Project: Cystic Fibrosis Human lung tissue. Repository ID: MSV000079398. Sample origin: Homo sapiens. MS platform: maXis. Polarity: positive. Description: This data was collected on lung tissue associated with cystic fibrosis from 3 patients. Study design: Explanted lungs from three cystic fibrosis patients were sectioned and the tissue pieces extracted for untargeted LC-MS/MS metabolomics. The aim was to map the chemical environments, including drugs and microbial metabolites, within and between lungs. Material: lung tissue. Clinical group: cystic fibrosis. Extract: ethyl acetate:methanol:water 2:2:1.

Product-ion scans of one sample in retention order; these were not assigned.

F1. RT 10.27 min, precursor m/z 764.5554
124.9968 4
146.9821 8
164.0050 8
184.0726 100
185.0751 7
577.5154 3
578.5095 3
603.5337 4
625.5013 3
627.5361 5
705.4980 3
707.4993 3
754.5352 3
760.5760 4
764.5519 10

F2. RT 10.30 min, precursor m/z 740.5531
125.0006 3
146.9811 6
184.0729 100
535.4972 3
537.4890 4
557.5016 3
603.5368 14
681.4705 3
738.5579 3
740.5544 33

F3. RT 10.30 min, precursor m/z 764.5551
120.9641 3
124.9991 6
146.9808 12
184.0722 100
185.0739 5
239.2379 3
279.2669 5
561.5239 4
563.4984 3
577.5194 6
603.5345 3
627.5316 3
705.4753 3
707.5005 11
760.6056 3
761.5835 3
762.5085 4
762.5892 3
764.5570 16

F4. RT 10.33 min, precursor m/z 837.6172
124.9996 5
146.9797 19
184.0722 100
185.0762 8
186.0711 3
301.2087 3
341.2940 2
629.5499 4
649.5118 3
650.5143 8
651.5278 4
652.5959 15
653.5869 5
654.6072 5
766.5593 6
767.5812 3
768.5541 3
774.5173 3
776.5778 4
777.5519 2
833.5836 27
834.5835 25
835.5049 3
835.6099 12
835.6632 22
837.6203 18

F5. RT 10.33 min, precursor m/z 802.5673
109.0955 10
120.9631 12
146.9806 74
184.0717 100
185.0740 33
293.2859 10
599.4886 10
601.5080 24
621.4913 12
623.5004 24
745.5045 13
747.4858 13
798.5838 17
799.5900 28
800.5540 10
800.6220 15
802.5743 40

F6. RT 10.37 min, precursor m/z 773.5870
124.9984 4
184.0729 100
185.0759 8
186.0771 2
769.5880 5
770.5992 14
771.6026 8
773.5832 12

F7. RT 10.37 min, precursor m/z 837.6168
124.9981 8
146.9817 20
184.0729 100
185.0789 9
561.5347 5
650.5254 12
651.5200 5
652.5220 5
652.5964 9
653.5587 8
766.5547 5
768.5659 6
778.5817 5
832.5598 5
833.5914 16
834.5945 41
835.5219 5
835.5927 14
835.6652 18
837.6206 22

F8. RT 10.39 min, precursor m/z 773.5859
125.0005 3
184.0724 100
185.0757 10
769.5900 5
770.6003 14
771.6077 11
773.5847 11

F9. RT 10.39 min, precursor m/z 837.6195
146.9810 29
184.0725 100
185.0750 11
629.5358 5
650.5203 8
651.5275 6
652.6022 10
653.5495 9
654.5503 6
655.5563 5
707.5016 7
768.5532 6
774.5203 5
776.5840 9
777.6057 7
833.5811 26
834.5919 30
835.5814 14
835.6646 22
837.6192 30

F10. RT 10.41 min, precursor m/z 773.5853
124.9987 4
184.0726 100
185.0762 10
186.0756 3
769.5860 3
770.6035 14
771.6005 21
773.5829 9

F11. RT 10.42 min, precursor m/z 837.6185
146.9814 42
159.0797 9
184.0714 100
185.0757 18
628.5276 7
649.5157 5
650.5159 11
651.5261 8
652.5882 11
653.5413 13
653.6011 15
766.5619 5
774.5056 6
832.5738 9
833.5856 37
834.5872 31
835.6052 21
835.6511 15
837.6236 21

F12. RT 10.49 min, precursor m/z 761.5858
124.9982 3
146.9805 5
184.0730 100
185.0764 7
186.0745 2
552.5007 2
757.5627 8
758.5653 23
759.5675 17
761.5844 9

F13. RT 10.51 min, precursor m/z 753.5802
109.1011 7
135.1119 7
146.9819 100
169.2024 4
184.0723 45
185.0782 4
239.2365 7
364.2591 6
389.3009 9
390.3119 7
441.2357 11
442.2405 4
478.3248 5
551.5021 20
552.5052 12
570.5171 17
571.5222 9
573.4813 14
574.4830 8
611.5490 5
693.4720 4
694.4889 5
695.4619 7
697.4745 9
698.4766 4
753.5820 26

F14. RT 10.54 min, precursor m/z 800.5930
146.9793 5
184.0724 100
185.0755 19
186.0810 5
649.5115 4
745.5026 6
766.5779 12
768.5441 6
773.5230 7
774.5172 4
780.5564 4
792.5891 5
796.6138 17
797.5947 10
798.6005 20

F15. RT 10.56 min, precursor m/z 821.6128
124.9985 8
146.9819 22
184.0726 100
185.0777 6
551.4963 6
573.4901 4
627.5353 5
649.5193 5
650.5164 5
756.5491 12
757.5547 5
774.5153 4
810.5960 18
811.6065 9
812.5801 5
813.6809 3
817.5994 4
818.6031 11
819.5942 4
821.6143 12

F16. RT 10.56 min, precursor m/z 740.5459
124.9996 3
146.9827 5
166.0695 3
184.0733 100
185.0758 9
186.0789 8
537.4880 2
603.5361 5
681.4809 3
735.5839 3
736.5738 14
737.5780 10
740.5518 8

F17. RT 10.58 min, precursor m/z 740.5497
124.9993 6
146.9832 5
149.1321 3
184.0735 100
185.0750 18
186.0776 9
382.2968 2
603.5339 8
734.5546 3
736.5740 19
737.5729 14
738.5704 6
740.5479 7

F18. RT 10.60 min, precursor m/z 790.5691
125.0001 3
146.9808 9
184.0729 100
185.0741 5
551.5000 2
603.5339 6
604.5391 4
609.5212 2
735.5659 3
756.5435 5
786.5969 2
788.6134 16
790.5676 7

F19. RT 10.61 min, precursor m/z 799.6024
124.9983 6
146.9812 13
184.0730 100
185.0745 8
186.0747 4
627.5336 2
650.5245 2
756.5295 3
756.5680 3
758.5399 2
760.5875 3
768.5586 3
770.6008 3
782.5560 4
783.5621 3
795.6100 15
796.6047 13
797.6089 6
799.6072 7

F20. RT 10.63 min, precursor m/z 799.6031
125.0005 4
146.9812 11
184.0722 100
185.0762 15
186.0820 6
577.5187 3
649.5161 3
650.4981 3
734.5661 4
756.5511 4
757.5430 3
760.5833 6
768.5756 3
781.5568 3
782.5646 6
783.5681 7
792.5944 3
793.5740 3
795.6118 17
796.6088 15
797.6058 8

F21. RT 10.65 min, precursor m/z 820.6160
124.9961 3
146.9808 11
184.0727 100
185.0776 3
573.4875 6
574.4845 4
649.5141 9
650.5176 4
697.4798 4
756.5447 8
757.5442 5
760.5919 5
773.4860 3
810.5980 10
811.6073 4
816.5821 11
817.5927 8
818.6026 7
820.6275 17

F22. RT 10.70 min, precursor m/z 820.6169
125.0012 7
146.9807 23
184.0730 100
185.0738 8
186.0733 4
239.2347 3
342.3041 5
551.5059 5
570.5243 4
627.5298 4
634.5135 4
649.5146 7
756.5547 10
758.5662 4
759.5387 3
760.5851 6
761.5733 4
773.5110 6
783.5854 4
810.5998 13
811.6042 7
816.5886 8
817.5938 5
818.6133 8
820.6246 16

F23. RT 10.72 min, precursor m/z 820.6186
124.9992 6
146.9801 19
184.0725 100
185.0775 9
186.0785 4
573.4859 5
634.5223 3
649.5104 6
756.5490 11
757.5676 3
758.5071 3
773.4995 3
806.5543 3
810.5964 20
811.6055 8
816.5916 5
816.6982 3
817.5778 5
818.5952 9
820.6084 24

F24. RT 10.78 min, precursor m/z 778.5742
146.9810 60
184.0722 100
185.0792 10
441.2400 8
577.5210 19
578.5135 7
599.5048 13
723.4905 14
756.5428 15
760.5985 10
775.6233 7
776.6536 12
778.5677 10

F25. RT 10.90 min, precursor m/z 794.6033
124.9994 3
146.9810 4
184.0728 100
185.0748 6
756.5518 5
792.5811 2
794.6037 22

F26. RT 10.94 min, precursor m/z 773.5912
124.9975 5
146.9822 15
166.0633 2
184.0731 100
185.0752 11
186.0802 3
574.4860 3
577.5159 3
599.5031 4
734.5697 3
756.5505 10
757.5537 4
758.5474 3
759.5559 2
760.5886 6
761.5928 6
769.5988 5
770.6053 17
771.6115 11
773.5945 6

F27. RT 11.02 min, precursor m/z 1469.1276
184.0720 100
185.0747 8
734.5677 70
735.5703 36
736.5570 11
756.5595 6
782.5499 5
1469.1351 25

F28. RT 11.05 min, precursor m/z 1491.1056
184.0721 100
185.0773 9
186.0747 7
697.4682 7
734.5651 66
735.5652 26
736.5616 11
748.5866 9
756.5511 44
757.5479 22
758.5499 7
759.5459 5
760.5799 33
761.5818 23
762.5823 6
1488.1091 6
1491.1207 21

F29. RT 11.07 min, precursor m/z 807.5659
184.0726 100
185.0742 3

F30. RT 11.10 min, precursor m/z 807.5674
184.0728 100
185.0748 3
